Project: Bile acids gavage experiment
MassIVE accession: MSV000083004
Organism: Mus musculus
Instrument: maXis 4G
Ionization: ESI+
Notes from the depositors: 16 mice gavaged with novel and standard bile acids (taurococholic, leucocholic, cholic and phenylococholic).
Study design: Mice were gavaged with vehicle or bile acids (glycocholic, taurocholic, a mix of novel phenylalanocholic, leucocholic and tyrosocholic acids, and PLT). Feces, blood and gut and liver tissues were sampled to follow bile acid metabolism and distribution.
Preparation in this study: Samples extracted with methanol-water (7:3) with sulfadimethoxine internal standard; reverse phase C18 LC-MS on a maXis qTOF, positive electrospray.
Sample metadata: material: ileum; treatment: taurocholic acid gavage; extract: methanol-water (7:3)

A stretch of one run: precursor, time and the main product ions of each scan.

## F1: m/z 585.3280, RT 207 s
minor: 129.1059; 186.1264; 215.1384; 229.1561; 230.1499; 231.0802; 242.1473; 315.1656; 456.2453; 529.3304. major: 300.1925; 343.1584; 357.1765. dominant: 230.0779.

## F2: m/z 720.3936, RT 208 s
minor: 243.1317; 244.1285; 341.1815; 396.2221; 421.2045; 459.2188; 471.2044; 472.2036; 487.2146; 490.2142; 600.2995. dominant: 716.3516; 717.3640; 718.3783.

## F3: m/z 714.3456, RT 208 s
minor: 330.1416; 348.1543; 367.1962; 387.1664; 420.2209; 454.2303; 601.2983. major: 120.0839; 129.1054; 261.1234; 273.1543; 310.1765. dominant: 186.1253; 714.3448.

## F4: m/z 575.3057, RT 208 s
major: 173.1273; 185.1644; 197.1310; 201.1235; 213.1601; 215.1375; 228.1356; 229.1179; 231.1174; 243.1366; 258.1098; 341.2167. dominant: 203.1212; 229.1542.

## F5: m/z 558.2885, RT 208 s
major: 187.1071; 272.1703; 330.1639. dominant: 127.0890; 155.0833; 160.0808; 205.1015; 215.1408; 233.0934; 243.1311; 300.1182; 318.1286; 414.2368; 533.2785.

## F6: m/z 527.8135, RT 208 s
major: 183.1499; 185.1616; 213.1224; 227.1067; 228.1357. dominant: 86.1010; 129.1054; 136.0788; 200.1404; 201.1264; 211.1466; 215.1374; 229.1547; 300.1530.

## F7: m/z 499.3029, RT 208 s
minor: 136.0783; 229.1558. major: 86.1022; 129.1056; 143.1202; 171.1152; 197.1301; 201.1242; 215.1375; 229.1198; 243.1369; 272.1589; 300.1570. dominant: 187.1094.

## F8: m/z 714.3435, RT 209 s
minor: 229.1543; 348.1531; 420.2203; 454.2271. major: 120.0847; 261.1234; 273.1550; 310.1750; 330.1458; 367.1974; 387.1659. dominant: 129.1057; 186.1244; 714.3451.

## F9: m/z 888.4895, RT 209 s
trace: 357.1805; 391.2186; 400.2185; 471.2899; 500.2932; 503.3001; 560.3200; 647.3495; 685.3688; 686.3625; 886.4511. minor: 390.2093; 499.2852. dominant: 888.4933.

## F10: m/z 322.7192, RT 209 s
minor: 110.0743; 120.0838; 142.1260; 144.1244; 152.1099; 197.1288; 215.1392; 260.1931. major: 129.1047; 130.0895; 147.1154. dominant: 86.1012; 143.1207; 187.1460.

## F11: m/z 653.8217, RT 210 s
minor: 228.1294; 357.1748; 357.2300; 653.8138. major: 129.1059; 214.1190; 257.1624; 328.1697; 356.2298; 562.2609. dominant: 143.1200; 171.1141; 285.1559; 384.2235.

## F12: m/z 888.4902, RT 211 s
minor: 185.0932; 187.1124; 201.1269; 215.1357; 217.1182; 287.1367; 371.2312; 372.1949; 390.2122; 391.2174; 463.2155; 685.3673; 886.4935. dominant: 888.4940.

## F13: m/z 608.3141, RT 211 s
major: 127.0884; 129.1054; 173.0930; 187.1117; 201.1257; 212.1032; 215.1384; 231.1109; 272.1689; 276.1335; 387.1621; 405.1703. dominant: 249.1220; 322.1864.

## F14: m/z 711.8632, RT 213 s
minor: 185.1653; 215.1442; 216.1021; 217.1158; 230.1571; 231.1136; 371.2222; 485.2631; 499.2901; 709.3789; 710.3456. major: 580.3395; 598.3537. dominant: 229.1550.

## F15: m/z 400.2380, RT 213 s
minor: 86.1011; 175.1201; 185.1653; 201.1221; 280.1646. major: 129.1061; 157.0997; 171.1148; 173.1304; 185.0937; 255.1459; 272.1710. dominant: 120.0844; 143.1203.

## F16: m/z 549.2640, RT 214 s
major: 159.0939; 184.0737; 263.1377; 270.1817; 284.1576. dominant: 86.1010; 132.1060; 171.1158; 185.0970; 201.1218; 202.0848; 219.1345; 230.0763; 285.1575.

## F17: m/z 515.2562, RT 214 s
minor: 104.0569; 143.1216; 172.0732; 248.1594; 252.1245; 428.2487; 442.2759; 447.2627. major: 120.0841; 206.1000; 271.1388; 279.1161; 446.2599. dominant: 251.1207.

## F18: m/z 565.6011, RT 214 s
major: 84.0505; 86.1019; 120.0839; 136.0777; 185.0955; 213.0836; 215.1417; 226.1187; 229.1162; 262.1381; 520.2740. dominant: 129.1062; 201.1254; 229.1556.

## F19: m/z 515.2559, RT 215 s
minor: 143.1208; 171.1133; 228.1346; 248.1593; 252.1242; 271.1413; 447.2618. major: 104.0574; 120.0845; 206.1021; 279.1150; 442.2764; 446.2606. dominant: 251.1205.

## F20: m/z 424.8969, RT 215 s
major: 102.0582; 120.0838; 147.1148; 186.1260; 215.1241; 217.0863; 223.1544; 226.1182; 243.1401. dominant: 110.0762; 129.1044; 136.0775; 204.1354; 317.2176.

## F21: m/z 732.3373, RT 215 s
trace: 129.1062; 147.1159; 187.1065; 215.1394; 261.1237; 276.1485; 320.1593; 348.1544; 363.1859; 639.3029; 729.4047. minor: 120.0840; 730.3929. dominant: 732.3395.

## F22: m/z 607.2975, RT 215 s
minor: 110.0742; 120.0848; 129.1035; 136.0772; 201.1236; 229.1526; 230.1127; 238.1225; 266.1180; 412.1853; 589.3271. major: 235.1193; 265.1187. dominant: 237.1235.

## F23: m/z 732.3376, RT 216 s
trace: 129.1022; 187.1110; 276.1331; 476.2483; 602.2773; 729.3493. minor: 120.0832; 147.1141; 215.1391; 261.1206; 363.1850; 729.3906; 730.3749. dominant: 732.3398.

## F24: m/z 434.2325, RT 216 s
minor: 86.1023; 197.1292; 213.0512; 215.1128; 217.0841; 243.1437; 245.0756; 325.0660; 346.2253. major: 129.1055; 175.1197; 226.1189. dominant: 232.1393; 345.2230.

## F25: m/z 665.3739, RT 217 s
minor: 173.1299; 199.1447; 235.1088; 452.2846; 520.2775; 551.3481; 603.3185; 665.3809. major: 215.1386; 219.1331; 486.2552. dominant: 187.1437; 201.1249; 229.1187.

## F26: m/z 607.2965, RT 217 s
minor: 110.0758; 120.0841; 136.0781; 215.1413; 238.1286; 266.1232; 343.1622; 412.1861; 589.3294; 605.3402; 607.2996. major: 235.1200. dominant: 237.1228; 265.1171.

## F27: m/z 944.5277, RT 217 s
trace: 215.1410; 229.1572; 284.1692; 411.2363; 471.2654; 526.2511; 610.3088; 942.4232; 942.5092. minor: 187.1113; 204.0876; 472.2531; 941.4579. dominant: 944.5321.

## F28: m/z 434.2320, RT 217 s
minor: 102.0588; 213.0513; 215.1378; 217.0816; 243.1439; 245.0773; 325.0659. major: 86.1019; 129.1054; 175.1209; 215.1147; 226.1191. dominant: 232.1404; 345.2237.

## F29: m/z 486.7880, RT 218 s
major: 120.0846; 130.0903; 201.1255; 202.1172; 243.1332. dominant: 129.1050; 140.0723; 147.1154; 185.0941; 215.1379; 229.1559; 246.1809; 256.1674; 314.1713.

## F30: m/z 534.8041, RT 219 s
minor: 175.1203; 270.1073; 271.1404; 276.1350; 277.1190; 284.1958; 369.1773; 394.2141; 417.2437; 516.3114. major: 86.1014; 171.1153; 393.7119. dominant: 393.2107.

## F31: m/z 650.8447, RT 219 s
trace: 143.1201; 427.2533; 568.3458; 642.8353. minor: 171.1137; 230.0779; 232.1416; 314.1695; 345.2218; 359.1218; 458.3100; 488.1620; 642.3318. dominant: 650.8469.

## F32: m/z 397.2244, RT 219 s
minor: 86.1022; 157.0986; 172.1126; 217.1346; 226.1154; 272.1724. major: 129.1037; 185.0940; 201.1246; 244.1287; 255.1443. dominant: 120.0835; 143.1204; 173.1313.

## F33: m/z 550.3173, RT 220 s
major: 86.1012; 110.0744; 120.0838; 129.1064; 166.0875; 173.0942; 183.1544; 187.1081; 201.1259; 227.1016; 296.1961. dominant: 145.0986; 185.1662; 213.1609.

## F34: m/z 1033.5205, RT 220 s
minor: 397.2094; 415.2192; 486.2527; 507.2296; 529.3078; 571.3402; 581.3297. major: 436.1929; 506.2273; 528.3015; 600.3410. dominant: 435.1890; 599.3388; 1033.5251.

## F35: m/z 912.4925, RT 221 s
minor: 269.1275; 287.1338; 294.1776; 323.2072; 351.1979; 386.2035; 628.3445; 629.3470; 681.3615; 794.4433. major: 368.1929; 680.3596; 793.4470. dominant: 912.4993.

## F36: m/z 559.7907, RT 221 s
major: 86.1010; 129.1053; 159.0816; 217.1369; 243.1341; 315.1663; 330.1607; 428.2506. dominant: 136.0786; 201.1229; 215.1396; 229.1193; 229.1559; 329.1483.

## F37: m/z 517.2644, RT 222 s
major: 104.0562; 120.0843; 129.1050; 159.0906; 197.1286; 201.1251; 213.0885; 243.1313; 286.1410; 286.1746; 435.1863. dominant: 150.0598; 215.1397; 251.1091.

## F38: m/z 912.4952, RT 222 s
minor: 215.1356; 351.2061; 681.3645. major: 201.1241; 229.1580; 287.1358; 368.1873; 386.2025; 628.3350; 662.3394; 680.3683; 793.4427; 794.4490. dominant: 912.5044.

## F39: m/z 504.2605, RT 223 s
major: 86.1024; 129.1047; 167.0947; 201.1261; 203.1379; 243.1337; 263.1448; 308.1667. dominant: 132.1043; 155.0839; 195.0894; 215.1399; 226.1188; 357.2108.

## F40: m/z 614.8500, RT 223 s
minor: 120.0824; 129.1042; 183.1501; 229.1512; 258.1451; 286.1281; 385.1923; 387.1896; 486.2528. major: 217.1534; 502.2639. dominant: 201.1239; 229.1183; 244.1291.

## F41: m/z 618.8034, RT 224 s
minor: 86.1016; 136.0804; 229.1554. major: 175.1205; 230.1293; 245.1280; 261.1216; 263.1072; 357.2123. dominant: 120.0836; 201.1225; 229.1173; 244.1283; 618.8013.

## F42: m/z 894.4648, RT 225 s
minor: 147.1149; 429.2673; 559.3164; 639.3730; 658.3797; 787.4254; 891.4653. major: 215.1377; 411.2591; 558.3134; 657.3788; 786.4191. dominant: 892.4464; 894.4653.

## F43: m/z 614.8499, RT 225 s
minor: 129.1049; 173.1310; 230.1221; 330.1660; 385.1924; 387.1852. major: 120.0838; 217.1552; 229.1581; 244.1296; 258.1453; 502.2685. dominant: 201.1243; 229.1180.

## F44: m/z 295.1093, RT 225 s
minor: 104.0598; 105.0753; 110.0735; 121.0877; 128.0659; 144.0857; 145.0651; 147.1041; 192.0999. major: 102.0424; 103.0608; 146.0978. dominant: 85.0155; 120.0835.

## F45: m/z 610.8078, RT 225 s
minor: 209.0911; 299.1026. major: 136.0773; 187.0734; 201.1242; 215.1387; 229.1237; 294.1805; 316.1258; 373.1481. dominant: 159.0921; 229.1542; 285.1540; 384.2222.

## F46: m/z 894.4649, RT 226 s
minor: 187.1473; 316.1822; 768.4083; 891.4177. major: 147.1161; 215.1391; 411.2568; 429.2715; 657.3837; 786.4195; 787.4238; 892.4528. dominant: 558.3113; 894.4586.

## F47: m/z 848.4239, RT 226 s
minor: 314.1710; 328.1891; 444.2121; 455.2523; 845.4215; 845.4700; 846.9005. major: 429.1976; 443.2134; 514.2872; 543.2853; 846.4488; 848.4273. dominant: 542.2795.

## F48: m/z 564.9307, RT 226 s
minor: 110.0739; 120.0833; 129.1067; 187.1087; 201.1246; 213.0894; 215.1399; 228.1336; 238.1261; 421.2439. major: 136.0782; 229.1161; 265.1175. dominant: 237.1230.

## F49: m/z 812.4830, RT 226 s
major: 136.0765; 229.1594; 373.1566; 485.2706; 502.1847; 570.3533; 581.3389; 599.3583. dominant: 159.0940; 215.1395; 467.2587; 580.3418; 598.3559; 812.4794.

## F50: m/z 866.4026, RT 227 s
minor: 129.1070; 201.1240; 207.1087; 246.1084; 320.1151; 333.1944; 376.1517; 433.1699; 471.2548; 491.2609; 492.2616; 516.2083; 864.4901. dominant: 866.4035.

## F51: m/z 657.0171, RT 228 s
major: 136.0781; 143.0848; 201.1248; 215.1389; 229.1067; 242.1504; 272.1204; 274.1246; 389.2155; 419.2283; 436.2591. dominant: 104.0556; 229.1544; 272.1595.

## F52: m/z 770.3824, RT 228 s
minor: 215.1405; 413.2258. major: 187.1035; 219.1128; 229.1564; 263.1401; 316.1626; 542.2827; 613.3050; 614.2947; 655.3708. dominant: 661.3271; 661.8329; 770.3897.

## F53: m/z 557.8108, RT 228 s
minor: 173.1292; 185.0915; 215.1412; 247.1089; 260.1917. major: 120.0842; 129.1044; 136.0807; 245.1285; 299.1684; 302.1527; 486.2960. dominant: 217.1362; 229.1552.

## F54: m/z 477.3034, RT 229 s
minor: 120.0841; 155.0835; 200.1830; 215.1397; 218.1496; 228.1771; 331.2317; 369.2086; 468.2437. major: 86.1015; 284.1225; 397.2090. dominant: 199.1808; 227.1750.

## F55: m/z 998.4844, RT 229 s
major: 229.1554; 373.2063; 486.2377; 514.2939; 620.2767; 700.3304; 818.4163. dominant: 513.2936; 619.2729; 718.3439; 719.3434; 799.3999; 817.4144; 998.4829.

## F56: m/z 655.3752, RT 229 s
minor: 296.1966; 385.2457; 454.2327; 526.2911. major: 130.0547; 201.1246; 212.1043; 260.1623; 325.1882; 472.2598; 513.3010; 584.3409. dominant: 147.0797; 471.2566.

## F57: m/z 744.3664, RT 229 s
major: 147.0791; 229.1575; 247.1124; 331.1264; 402.1609; 510.2832; 513.2963; 514.3003; 515.2491; 530.2872; 553.2999; 741.4105; 742.4002. dominant: 529.2794.

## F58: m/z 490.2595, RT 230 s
minor: 129.1050; 136.0785; 157.1355; 159.0990; 215.1305; 229.1149; 235.1060; 243.1276. major: 120.0841; 200.1399; 201.1224; 229.1529; 264.1372. dominant: 263.1371.

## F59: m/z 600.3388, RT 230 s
major: 157.1367; 159.0772; 229.1159; 244.0923; 372.1923; 440.2132; 484.2789. dominant: 187.0715; 229.1559; 242.1509; 300.1525; 327.1306; 345.1396; 371.1901.

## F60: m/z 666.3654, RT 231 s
minor: 130.0521; 493.2352; 513.2991; 666.3736. major: 201.1223; 212.1024; 260.1588; 296.1974; 325.1837; 343.1981; 472.2593; 584.3385. dominant: 147.0780; 471.2529.

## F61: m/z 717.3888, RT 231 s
minor: 143.1196; 169.1337; 300.1725; 446.2343; 472.2736. major: 101.0753; 171.1140; 197.1299; 344.1431; 415.1819; 419.2275; 486.2170. dominant: 272.1609; 299.1707.

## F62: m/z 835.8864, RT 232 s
minor: 332.1235; 622.3077; 654.3853; 722.2996; 791.3894; 833.4042. major: 389.2098; 520.2579; 522.1777; 522.2592; 635.2637; 653.3833; 835.8902. dominant: 521.2620.

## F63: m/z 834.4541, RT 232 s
minor: 213.1614; 295.1658; 320.1250; 332.1255; 389.2118; 520.2477; 522.1805; 653.3806. major: 120.0843; 227.1019; 340.1875; 522.2660; 834.4532. dominant: 521.2565.

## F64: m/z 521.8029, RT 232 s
minor: 173.1281; 185.0934; 187.1110; 218.1047; 263.1349; 315.1380; 331.1917. major: 129.1055; 166.0866; 171.1157; 200.1373; 217.1345. dominant: 120.0833; 143.1192.

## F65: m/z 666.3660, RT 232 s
major: 130.0542; 212.1014; 215.1034; 215.1377; 229.1525; 260.1601; 325.1844; 343.1939; 371.2269; 472.2587; 584.3331. dominant: 147.0777; 201.1234; 471.2527.

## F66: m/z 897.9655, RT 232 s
minor: 201.1264; 263.1374; 287.1353; 299.1740; 318.1623; 379.2043; 542.2789; 668.3733; 682.3690; 894.9926; 896.4396. major: 230.1565; 895.5175. dominant: 229.1544.

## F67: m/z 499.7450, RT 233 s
trace: 215.1409. minor: 136.0778; 141.1047; 147.1156; 183.1153; 187.1448; 202.1283; 217.0820; 229.1187; 229.1558; 278.1522; 380.1421; 391.2363. dominant: 201.1242.

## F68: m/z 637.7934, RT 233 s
minor: 136.0816; 175.1174; 197.1307; 215.1394; 229.1517; 243.1303; 277.1143; 328.1861; 434.2542. major: 129.1060; 186.1228; 213.1600. dominant: 120.0856; 185.1674.

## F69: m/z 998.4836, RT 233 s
minor: 229.1634; 263.1380; 278.1508; 361.1575; 391.2314; 459.1904; 471.2534; 478.2638; 513.3053; 529.2722; 770.3975; 995.4846; 995.5464. dominant: 998.4920.

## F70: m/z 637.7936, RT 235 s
minor: 136.0799; 188.1508. major: 129.1049; 185.1667; 197.1334; 213.1586; 215.1401; 229.1574; 244.1324; 261.1253; 263.1379; 336.1408; 635.2885. dominant: 120.0840.

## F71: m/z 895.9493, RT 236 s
minor: 215.1346; 229.1523; 381.1504; 480.2844; 649.8510; 893.5255. major: 251.1043; 493.2290; 494.2314; 689.3491; 893.4543. dominant: 380.1435; 475.2215; 895.9576.

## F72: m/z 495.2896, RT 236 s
major: 86.0987; 129.1050; 136.0778; 143.1200; 159.0941; 215.1214; 243.1235; 244.1655; 247.1442; 261.1534. dominant: 120.0836; 201.1252; 219.1495; 229.1563.

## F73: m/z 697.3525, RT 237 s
major: 86.1032; 120.0857; 197.1317; 215.1388; 294.1858; 295.1656; 312.1971; 386.1868. dominant: 171.1153; 181.0979; 199.1083; 385.1833; 403.1954; 493.2639.

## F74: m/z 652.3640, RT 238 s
major: 229.1550; 405.2007; 452.2539; 495.7654; 546.2921; 567.3165. dominant: 185.1655; 213.1599; 314.2064; 369.1799; 387.1887; 482.2635; 500.2746; 597.3275.

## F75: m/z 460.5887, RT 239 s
minor: 208.1169; 243.1184. major: 129.1069; 159.1161; 187.1093; 215.1364; 244.1277; 249.1225; 277.1185; 364.1499. dominant: 120.0843; 207.1138; 235.1088; 244.1649.

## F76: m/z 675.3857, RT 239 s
major: 86.1012; 120.0845; 171.0801; 189.0888; 215.1434; 243.1367; 245.1854; 301.1251; 319.1304; 468.2848; 673.3424. dominant: 300.1187; 318.1284; 431.2146.

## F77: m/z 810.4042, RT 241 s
minor: 229.1572; 243.1322; 480.2722; 530.2660. major: 187.1121; 215.1401; 229.1196; 399.2554; 427.2515; 431.1932; 459.2228; 585.3156; 629.3328. dominant: 314.1701.

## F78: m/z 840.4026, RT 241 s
minor: 120.0835; 136.0789; 200.1433; 201.1242; 207.0658; 213.1618; 229.1530; 355.2600; 463.2640; 516.2983. major: 462.2724; 481.2777; 498.2886. dominant: 480.2743.

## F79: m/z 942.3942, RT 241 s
minor: 369.1229; 388.0996; 501.1787; 502.1801; 572.2200; 573.2195; 644.2569; 757.3469; 855.4157; 856.4131; 940.4807. major: 643.2586; 756.3408. dominant: 942.3984.

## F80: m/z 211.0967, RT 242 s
minor: 77.0431; 106.0412. major: 149.0590. dominant: 105.0377.

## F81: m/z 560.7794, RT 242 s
minor: 213.1592; 230.1587; 300.1914; 381.1447; 398.1637; 493.2299. major: 120.0846; 201.1234; 215.1379; 261.1608; 287.1283; 380.1460. dominant: 223.1100; 229.1536.

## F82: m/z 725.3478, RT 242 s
minor: 110.0740; 136.0802; 197.1314; 207.0667; 249.1606; 266.1123; 285.1259; 369.2112; 398.2121; 560.2649; 561.2720. major: 213.0889; 397.2052. dominant: 284.1229.

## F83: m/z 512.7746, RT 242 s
major: 86.1006; 120.0844; 129.1047; 143.1208; 171.1142; 187.1448; 229.1513; 245.1817; 328.2207; 385.2376; 400.1601. dominant: 215.1399; 233.1496; 284.1943.

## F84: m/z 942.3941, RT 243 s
minor: 215.1384; 369.1239; 473.1825; 573.2212; 644.2582; 757.3485; 856.4039. major: 388.0956; 501.1809; 572.2176; 756.3411; 855.4045. dominant: 643.2569; 942.3988.

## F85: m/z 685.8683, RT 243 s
minor: 201.1223; 229.1561; 231.1001; 456.2766; 556.2977; 685.8678. major: 197.1265; 216.1391; 311.2208; 328.2201; 343.1950. dominant: 187.1444; 215.1393; 310.2095.

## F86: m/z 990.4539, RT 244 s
minor: 186.1217; 229.1521; 273.1550; 348.1536; 387.1659; 420.2215; 515.2711; 533.2643; 643.2832; 696.3350; 697.3262; 730.3304; 825.3800. dominant: 990.4560.

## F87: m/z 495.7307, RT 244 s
minor: 121.0875; 126.0248; 136.0776; 166.0878; 183.1505; 186.1268; 187.1123; 207.1109; 235.1078; 247.1414; 273.1509. major: 129.1066; 229.1576. dominant: 120.0838.

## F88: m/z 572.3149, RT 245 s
minor: 129.1063; 187.1069; 205.0951; 216.1386. major: 120.0844; 147.0804; 201.1253; 211.1441; 217.1348; 229.1536; 243.1170; 245.1303; 356.1948. dominant: 215.1396.

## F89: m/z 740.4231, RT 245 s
major: 118.0880; 189.1241; 200.1048; 296.1931; 300.1566; 385.2458; 513.3007; 524.2822; 642.3602; 726.4196; 727.4119. dominant: 317.1791; 453.2422; 641.3597.

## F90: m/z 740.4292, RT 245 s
major: 86.1010; 136.0785; 201.1254; 296.1959; 300.1866; 325.1835; 513.3003; 524.2843; 642.3600. dominant: 189.1228; 317.1803; 453.2468; 641.3609; 726.4109.

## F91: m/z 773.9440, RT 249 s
trace: 337.2505. minor: 463.2699; 482.2781; 498.2864; 499.2917; 517.3035. major: 462.2644; 481.2798; 516.2982. dominant: 480.2754.
